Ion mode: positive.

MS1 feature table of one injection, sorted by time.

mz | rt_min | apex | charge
654.599 | 15.12 | 1.0e1 | -
595.617 | 15.12 | 9.9e0 | -
467.287 | 15.12 | 8.1e0 | -
670.618 | 15.12 | 7.1e0 | -
596.603 | 15.13 | 1.6e1 | -
608.625 | 15.13 | 1.6e1 | -
549.523 | 15.13 | 1.1e1 | -
102.009 | 15.13 | 1.0e1 | -
215.893 | 15.13 | 8.6e0 | -
636.646 | 15.14 | 1.6e1 | -
662.675 | 15.14 | 1.3e1 | -
504.454 | 15.14 | 1.0e1 | -
678.700 | 15.14 | 7.1e0 | -
598.627 | 15.14 | 5.1e0 | -
651.642 | 15.14 | 1.3e1 | -
242.883 | 15.14 | 6.1e0 | -
506.469 | 15.15 | 1.7e1 | -
178.994 | 15.15 | 1.5e1 | -
101.966 | 15.15 | 1.4e1 | -
619.588 | 15.15 | 7.1e0 | -
494.810 | 15.16 | 2.3e1 | -
114.018 | 15.16 | 2.1e1 | -
149.030 | 15.16 | 1.3e1 | -
313.914 | 15.17 | 2.1e1 | -
532.486 | 15.17 | 1.8e1 | -
533.497 | 15.17 | 1.0e1 | -
286.914 | 15.18 | 3.3e1 | -
536.515 | 15.18 | 2.6e1 | -
113.966 | 15.18 | 2.5e1 | -
566.557 | 15.18 | 1.9e1 | -
188.978 | 15.18 | 1.3e1 | -
490.439 | 15.18 | 7.1e0 | -
540.543 | 15.19 | 1.9e1 | -
247.879 | 15.19 | 1.6e1 | -
535.511 | 15.19 | 1.1e1 | -
575.406 | 15.19 | 1.0e1 | -
140.468 | 15.19 | 6.1e0 | -
507.280 | 15.20 | 1.8e1 | -
126.967 | 15.20 | 1.2e1 | -
128.953 | 15.20 | 8.1e0 | -
137.969 | 15.20 | 2.1e1 | -
100.959 | 15.20 | 1.8e1 | -
620.620 | 15.20 | 1.8e1 | -
111.283 | 15.20 | 1.2e1 | -
607.588 | 15.21 | 1.6e1 | -
600.538 | 15.21 | 1.4e1 | -
110.519 | 15.21 | 4.1e0 | -
522.512 | 15.22 | 2.6e1 | -
506.479 | 15.22 | 1.8e1 | -
178.995 | 15.22 | 9.1e0 | -
241.888 | 15.23 | 3.0e1 | -
552.547 | 15.23 | 2.7e1 | -
632.604 | 15.23 | 2.0e1 | -
568.571 | 15.23 | 1.9e1 | -
549.529 | 15.23 | 1.5e1 | -
676.686 | 15.23 | 1.4e1 | -
559.507 | 15.23 | 9.1e0 | -
590.564 | 15.24 | 2.6e1 | -
256.915 | 15.24 | 2.4e1 | -
604.584 | 15.24 | 2.0e1 | -
520.490 | 15.24 | 1.8e1 | -
588.540 | 15.24 | 1.8e1 | -
124.965 | 15.24 | 1.6e1 | -
172.988 | 15.24 | 9.1e0 | -
643.621 | 15.25 | 6.1e0 | -
662.657 | 15.25 | 1.6e1 | -
537.518 | 15.25 | 1.3e1 | -
567.581 | 15.25 | 1.1e1 | -
207.022 | 15.25 | 7.1e0 | -
103.957 | 15.26 | 1.6e1 | -
592.583 | 15.27 | 2.7e1 | -
562.542 | 15.27 | 2.6e1 | -
146.985 | 15.27 | 2.4e1 | -
480.461 | 15.27 | 1.7e1 | -
102.511 | 15.27 | 1.5e1 | -
591.566 | 15.27 | 1.1e1 | -
185.992 | 15.27 | 1.1e1 | -
716.193 | 15.27 | 1.1e1 | -
188.983 | 15.27 | 1.0e1 | -
111.278 | 15.27 | 1.0e1 | -
538.539 | 15.28 | 2.8e1 | -
634.633 | 15.28 | 2.2e1 | -
610.631 | 15.28 | 1.8e1 | -
663.659 | 15.28 | 1.2e1 | -
584.596 | 15.28 | 1.2e1 | -
110.978 | 15.28 | 1.1e1 | -
140.962 | 15.29 | 1.8e1 | -
551.531 | 15.29 | 1.6e1 | -
103.960 | 15.29 | 1.6e1 | -
602.574 | 15.29 | 1.6e1 | -
638.681 | 15.29 | 1.3e1 | -
242.896 | 15.29 | 7.8e0 | -
124.092 | 15.29 | 6.1e0 | -
508.499 | 15.30 | 2.3e1 | -
648.632 | 15.30 | 1.5e1 | -
715.210 | 15.30 | 1.2e1 | -
178.995 | 15.30 | 9.1e0 | -
524.519 | 15.31 | 2.8e1 | -
658.627 | 15.31 | 1.8e1 | -
647.623 | 15.31 | 1.0e1 | -
